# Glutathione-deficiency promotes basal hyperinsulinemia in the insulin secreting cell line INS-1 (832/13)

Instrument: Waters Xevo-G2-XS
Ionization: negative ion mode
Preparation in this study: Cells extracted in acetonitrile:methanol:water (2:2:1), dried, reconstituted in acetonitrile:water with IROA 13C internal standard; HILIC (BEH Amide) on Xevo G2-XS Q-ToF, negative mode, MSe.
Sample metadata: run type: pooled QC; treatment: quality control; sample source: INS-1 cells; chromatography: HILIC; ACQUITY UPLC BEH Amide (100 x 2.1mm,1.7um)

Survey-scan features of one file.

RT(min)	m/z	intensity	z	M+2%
5.06	292.010	4.4e4	1	-
5.06	701.507	1.7e4	-	-
5.07	537.250	8.2e4	-	-
5.07	672.994	7.1e4	1	-
5.07	754.996	3.8e4	1	-
5.07	836.999	3.3e4	1	-
5.07	919.003	3.0e4	1	-
5.07	534.018	2.9e4	-	-
5.07	783.309	2.8e4	-	-
5.07	1001.007	2.4e4	1	-
5.07	1098.030	2.2e4	1	-
5.07	1180.034	1.7e4	-	-
5.07	780.019	1.7e4	-	-
5.07	288.008	1.6e4	-	-
5.07	1165.011	1.6e4	1	-
5.07	442.000	1.3e4	-	-
5.07	537.440	1.2e4	-	-
5.07	359.998	8.7e3	-	-
5.07	1084.012	8.4e3	1	-
5.07	1106.978	6.9e3	-	-
5.07	1020.002	6.1e3	-	-
5.07	757.023	5.8e3	-	-
5.07	124.002	5.7e3	-	-
5.08	616.017	3.3e4	-	-
5.08	698.024	2.9e4	1	-
5.08	452.013	2.6e4	-	-
5.08	370.010	2.2e4	-	-
5.08	1026.020	9.7e3	-	-
5.08	1108.027	7.6e3	-	-
5.08	1190.023	7.5e3	-	-
5.08	206.005	7.0e3	-	-
5.08	124.000	6.5e3	-	-
5.08	534.013	2.7e4	-	-
5.08	1086.990	8.9e3	1	-
5.08	658.998	7.5e3	-	-
5.09	224.024	7.1e4	-	-
5.09	862.018	9.5e3	-	-
5.09	1076.967	5.5e3	-	-
5.09	457.017	2.3e4	-	-
5.10	223.173	4.5e4	-	-
5.10	469.528	9.3e4	-	-
5.10	470.437	2.5e4	-	-
5.10	591.022	1.9e4	-	-
5.10	225.025	1.5e4	-	-
5.10	1099.042	6.4e3	-	-
5.11	1179.029	6.4e4	-	-
5.11	934.022	2.6e4	1	-
5.11	865.327	1.3e4	-	-
5.11	607.007	7.2e3	-	-
5.11	1184.005	6.8e3	-	-
5.11	675.019	6.7e3	-	-
5.11	1017.032	6.5e3	-	-
5.12	1083.010	1.4e4	-	-
5.13	1040.983	8.1e3	-	-
5.13	511.018	7.3e3	-	-
5.13	593.020	7.0e3	-	-
5.13	947.347	8.2e3	-	-
5.14	1151.025	2.6e4	1	-
5.14	470.252	8.3e3	-	-
5.14	1114.042	5.8e3	-	-
5.14	1099.031	7.0e3	-	-
5.15	307.027	6.0e4	-	-
5.15	703.028	7.3e4	1	-
5.15	800.051	2.6e4	1	-
5.15	1195.050	2.5e4	-	-
5.15	1122.987	9.9e3	-	-
5.15	1114.058	6.1e3	-	-
5.16	1097.026	7.8e4	-	-
5.16	539.021	3.5e4	1	-
5.16	554.039	2.6e4	-	-
5.16	1165.021	1.1e4	-	-
5.16	1166.044	7.6e3	-	-
5.16	1181.033	6.9e3	-	-
5.16	785.032	4.9e4	1	-
5.16	771.014	6.7e3	-	-
5.17	552.463	3.5e4	-	-
5.17	552.703	3.2e4	-	-
5.17	552.280	1.4e4	-	-
5.17	780.029	7.6e3	-	-
5.18	1112.046	9.6e4	1	-
5.18	879.193	1.4e4	-	-
5.18	862.028	7.8e3	-	-
5.18	1196.043	6.1e3	-	-
5.18	718.047	3.6e4	1	-
5.18	1180.031	1.5e4	-	-
5.18	868.041	7.3e3	-	-
5.18	1166.014	5.8e3	-	-
5.19	147.067	8.9e3	-	-
5.19	511.013	6.3e3	-	-
5.19	263.096	8.9e3	-	-
5.19	1184.015	7.4e3	-	-
5.19	1070.019	6.9e3	-	-
5.19	194.991	6.2e3	-	-
5.20	1046.055	1.9e4	-	-
5.20	1001.005	1.1e4	-	-
5.20	780.022	7.1e3	-	-
5.20	921.026	5.5e3	-	-
5.21	862.013	7.7e3	-	-
5.21	622.026	7.4e3	-	-
5.21	797.562	8.0e4	-	-
5.21	1043.379	7.7e4	-	-
5.21	716.802	5.7e4	-	-
5.21	1125.397	3.8e4	-	-
5.21	879.590	3.8e4	-	-
5.21	797.181	3.6e4	-	-
5.21	961.617	2.4e4	-	-
5.21	797.695	1.9e4	-	-
5.21	390.034	9.7e3	-	-
5.21	944.010	8.6e3	-	-
5.21	1043.648	8.6e3	-	-
5.21	1032.043	7.4e3	-	-
5.21	675.022	6.4e3	-	-
5.22	1122.987	1.1e4	1	-
5.22	511.020	6.3e3	-	-
5.23	1137.019	1.0e4	-	-
5.23	1108.011	6.6e3	-	-
5.24	1101.005	2.3e4	1	15
5.24	1183.009	2.1e4	-	-
5.24	1019.002	2.1e4	-	-
5.24	854.995	1.2e4	1	-
5.24	1086.985	9.8e3	-	-
5.24	1026.019	8.3e3	-	-
5.24	1004.978	6.5e3	-	-
5.24	920.009	5.5e3	-	-
5.24	937.001	1.5e4	-	-
5.24	958.983	6.4e3	-	-
5.25	972.000	3.4e4	1	8
5.25	223.292	1.1e4	-	-
5.25	772.992	1.1e4	1	-
5.25	690.991	9.0e3	-	-
5.25	1040.988	8.7e3	-	-
5.25	1039.988	6.7e3	-	-
5.25	1078.994	8.3e3	-	-
5.25	996.991	8.0e3	-	-
5.25	1160.986	7.0e3	-	-
5.25	1071.988	6.6e3	1	-
5.25	1037.995	6.4e3	-	-
5.25	1106.966	6.1e3	-	-
5.25	1119.996	6.0e3	-	-
5.25	428.021	5.5e3	-	-
5.26	591.020	3.3e4	1	-
5.26	890.991	9.7e3	-	-
5.26	914.982	8.5e3	1	-
5.26	957.984	7.0e3	-	-
5.26	955.986	6.4e3	2	-
5.26	1121.982	5.8e3	-	-
5.26	1090.975	5.6e4	1	10
5.26	1172.979	4.9e4	1	11
5.26	874.977	3.3e4	1	-
5.26	807.992	2.2e4	1	-
5.26	291.179	9.5e3	-	-
5.26	1024.981	9.1e3	-	-
5.26	989.984	7.7e3	-	-
5.27	642.981	7.7e4	1	5
5.27	427.016	5.9e4	-	-
5.27	509.018	5.7e4	1	-
5.27	345.015	5.4e4	1	-
5.27	410.987	4.7e4	1	-
5.27	492.990	4.4e4	1	-
5.27	1008.971	4.3e4	1	14
5.27	792.974	3.1e4	1	10
5.27	1158.961	3.0e4	1	-
5.27	926.967	2.5e4	1	23
5.27	263.010	1.8e4	-	-
5.27	328.984	1.5e4	-	-
5.27	860.991	1.3e4	-	-
5.27	866.976	1.1e4	1	-
5.27	942.982	1.1e4	-	-
5.27	832.981	1.1e4	1	-
5.27	791.979	1.1e4	-	-
5.27	873.983	1.0e4	-	-
5.27	750.981	9.6e3	-	-
5.27	844.963	9.5e3	1	-
5.27	907.978	8.9e3	1	-
5.27	989.975	6.9e3	-	-
5.27	967.969	6.2e3	-	-
5.27	1001.965	6.0e3	-	-
5.27	1049.968	5.5e3	1	-
5.27	560.975	3.8e4	1	8
5.27	1076.961	3.0e4	-	-
5.27	710.968	2.8e4	1	-
5.27	994.956	2.2e4	1	-
5.27	263.013	1.6e4	-	-
5.27	784.974	1.1e4	-	-
5.27	1062.947	1.1e4	1	-
5.27	825.974	1.1e4	1	-
5.27	1173.973	1.1e4	1	-
5.27	1144.950	1.0e4	1	-
5.27	778.977	9.6e3	-	-
5.27	743.971	9.2e3	-	-
5.27	709.978	6.8e3	-	-
5.27	777.963	6.8e3	-	-
5.27	859.968	6.6e3	-	-
5.27	885.965	6.3e3	-	-
5.27	900.970	5.8e3	-	-
5.28	560.979	3.5e4	1	9
5.28	141.291	1.6e4	-	-
5.28	495.003	1.4e4	1	-
5.28	919.958	7.4e3	1	-
5.28	818.965	7.0e3	-	-
5.28	546.960	6.1e3	-	-
5.28	736.960	5.9e3	-	-
5.28	323.014	1.8e4	-	-
5.28	405.015	1.3e4	-	-
5.28	912.952	1.2e4	-	-
5.28	413.001	1.2e4	-	-
5.28	487.019	1.0e4	-	-
5.28	569.023	9.9e3	-	-
5.28	478.973	9.6e3	-	-
5.28	696.978	7.0e3	-	-
5.28	651.031	6.7e3	-	-
5.29	241.013	8.0e4	1	-
5.29	628.965	1.5e4	-	-
5.29	980.945	7.9e3	1	-
5.29	396.971	9.1e3	-	-
5.29	830.951	6.6e3	1	-
5.30	483.098	8.7e3	1	-
5.30	696.966	7.2e3	-	-
5.31	518.027	1.8e4	-	-
5.31	600.028	1.1e4	-	-
5.31	586.017	9.8e3	1	-
5.31	682.033	8.0e3	-	-
5.31	668.015	7.8e3	-	-
5.31	331.000	7.5e3	-	-
5.31	401.097	7.4e3	1	-
5.31	442.131	6.2e3	-	-
5.31	319.094	4.7e4	1	5
5.31	436.024	2.9e4	1	-
5.31	354.020	2.4e4	1	-
5.31	422.009	1.9e4	-	-
5.31	504.011	1.6e4	1	-
5.31	360.126	1.4e4	1	-
5.31	340.006	1.4e4	-	-
5.31	211.075	1.0e4	-	-
5.31	272.018	9.2e3	-	-
5.31	407.991	8.0e3	-	-
5.31	489.994	5.9e3	-	-
5.31	346.112	5.6e3	-	-
5.31	572.000	5.4e3	-	-
5.32	190.014	4.4e4	-	-
5.32	112.984	1.0e4	-	-
5.32	325.990	5.4e3	-	-
5.32	281.106	4.5e4	1	-
5.32	108.011	3.0e4	-	-
5.32	251.097	2.3e4	-	-
5.32	175.998	2.0e4	-	-
5.32	368.094	1.0e4	-	-
5.33	246.981	1.2e4	-	-
5.33	221.031	6.0e3	-	-
5.35	201.024	7.1e3	-	-
5.35	233.084	6.5e3	-	-
5.35	233.088	5.9e3	-	-
5.36	134.046	4.0e4	-	-
5.37	424.122	1.6e4	1	5
5.37	498.053	5.7e3	-	-
5.37	170.044	3.5e4	1	-
5.37	88.039	1.7e4	1	4
5.37	416.051	8.8e3	-	-
5.37	334.049	8.1e3	1	-
5.37	298.130	7.6e3	1	-
5.37	199.070	6.0e3	-	-
5.37	156.026	5.8e3	-	-
5.38	222.073	8.1e3	-	-
5.38	248.973	7.4e3	-	-
5.38	469.163	6.7e3	1	-
5.39	294.066	3.5e4	1	6
5.39	374.094	7.9e3	1	-
5.39	376.068	6.6e3	-	-
5.40	347.073	1.2e4	1	31
5.41	383.148	2.2e4	1	-
5.41	322.068	1.9e4	1	-
5.41	196.994	1.4e4	-	-
5.41	165.040	7.1e3	-	-
5.42	172.957	3.4e4	-	-
5.42	232.925	1.1e4	-	-
5.42	255.232	6.6e3	-	-
5.42	180.066	5.9e3	-	-
5.42	154.946	1.9e4	-	-
5.42	390.142	1.2e4	1	9
5.42	130.061	1.1e4	-	-
5.42	212.223	1.1e4	-	-
5.42	287.125	5.5e3	-	-
5.43	283.111	2.5e4	-	-
5.43	150.041	1.5e4	1	20
5.43	215.039	1.5e4	1	-
5.43	116.071	7.8e3	1	-
5.43	406.183	5.9e3	1	-
5.43	135.029	5.5e3	-	-
5.45	187.107	5.6e3	-	-
5.48	364.060	6.6e3	-	-
5.49	241.013	7.3e4	1	-
5.49	186.037	1.4e4	-	-
5.49	74.024	1.3e4	-	-
5.49	282.058	6.8e3	-	-
5.50	378.130	3.4e4	1	7
5.50	203.027	2.6e4	1	-
5.50	400.129	1.7e4	-	-
5.50	454.186	1.1e4	1	11
5.50	382.051	8.8e3	-	-
5.50	423.095	8.7e3	-	-
5.50	481.184	7.9e3	-	-
5.50	482.132	7.7e3	-	-
5.50	140.032	6.9e3	-	-
5.50	263.103	6.6e3	-	-
5.50	431.157	6.6e3	-	-
5.50	505.103	6.2e3	-	-
5.50	564.135	6.0e3	1	-
5.50	341.092	1.4e4	-	-
5.53	187.096	2.2e4	-	-
5.53	239.090	6.1e3	-	-
5.53	386.083	1.2e4	-	-
5.53	248.973	9.4e3	-	-
5.53	330.019	6.4e3	-	-
5.53	239.087	5.8e3	-	-
5.54	152.994	2.0e4	-	-
5.54	247.048	1.5e4	-	-
5.54	171.006	8.4e3	-	-
5.54	78.957	7.1e3	-	-
5.54	327.044	6.6e3	-	-
5.54	554.090	1.2e4	-	-
5.54	253.087	7.6e3	-	-
5.54	201.025	6.3e3	-	-
5.55	427.101	7.9e3	1	-
5.56	166.017	1.5e4	1	-
5.56	218.009	1.4e4	-	-
5.56	371.036	1.0e4	1	-
5.56	427.096	8.3e3	1	-
5.56	124.007	8.9e4	1	4
5.56	286.366	3.3e4	-	-
5.56	430.157	2.5e4	-	-
5.56	595.109	1.4e4	1	15
5.56	268.048	7.0e3	-	-
5.58	546.139	8.1e3	-	-
5.58	549.196	6.8e3	1	14
5.58	327.086	2.0e4	1	9
5.58	562.164	1.1e4	1	14
5.58	374.093	9.0e3	-	-
5.58	79.956	6.9e3	-	-
5.59	172.035	9.4e4	2	-
5.59	345.080	5.3e4	1	26
5.59	281.106	3.5e4	1	-
5.59	255.232	5.9e3	-	-
5.59	239.090	5.5e3	-	-
5.60	360.137	1.9e4	1	-
5.62	280.029	1.4e4	-	-
5.63	195.304	2.2e4	-	-
5.63	336.092	1.4e4	1	-
5.63	177.040	2.8e4	1	-
5.63	327.094	1.4e4	-	-
5.64	156.026	1.5e4	-	-
5.64	74.023	1.0e4	-	-
5.65	162.030	2.4e4	1	-
5.65	215.065	1.4e4	-	-
5.65	171.038	1.3e4	-	-
5.65	232.925	1.1e4	-	-
5.65	239.087	1.0e4	-	-
5.65	165.040	2.0e4	-	-
5.65	154.946	1.6e4	-	-
5.65	130.086	6.1e3	-	-
5.66	172.957	2.9e4	-	-
5.66	518.100	6.8e3	-	-
5.66	376.067	5.8e3	-	-
5.67	198.086	8.5e3	1	-
5.67	301.074	9.3e3	-	-
5.69	419.183	2.2e4	1	4
5.69	302.061	1.5e4	-	-
5.70	398.121	6.0e3	-	-
5.70	242.079	3.8e4	1	-
5.70	387.109	2.4e4	1	8
5.70	196.994	8.5e3	-	-
5.71	255.232	6.0e3	-	-
5.72	343.081	4.0e4	-	-
5.72	447.208	1.0e4	1	-
5.73	371.037	2.4e4	1	-
5.73	427.100	1.2e4	1	-
5.73	460.163	9.5e3	1	-
5.73	433.057	7.7e3	-	-
5.74	546.141	2.2e4	-	-
5.74	187.999	8.8e3	1	-
5.74	196.029	7.2e3	-	-
5.74	308.042	3.8e4	1	6
5.74	166.250	2.3e4	-	-
5.74	136.006	1.3e4	1	-
5.74	355.026	6.9e3	-	-
5.74	617.089	6.7e3	1	12
5.74	218.009	6.2e3	-	-
5.75	368.062	6.6e4	1	6
5.75	904.162	2.5e4	1	19
5.75	573.127	1.8e4	1	15
5.75	79.956	1.7e4	-	-
5.75	354.047	1.3e4	-	-
5.75	611.082	5.5e3	1	25
5.76	475.066	3.6e4	1	10
5.76	595.356	1.4e4	-	-
5.77	341.110	4.5e4	1	-
5.77	401.129	7.0e3	1	14
5.77	502.114	2.0e4	1	-
5.77	377.084	1.7e4	1	32
5.77	579.207	1.3e4	1	12
5.78	535.181	2.6e4	1	8
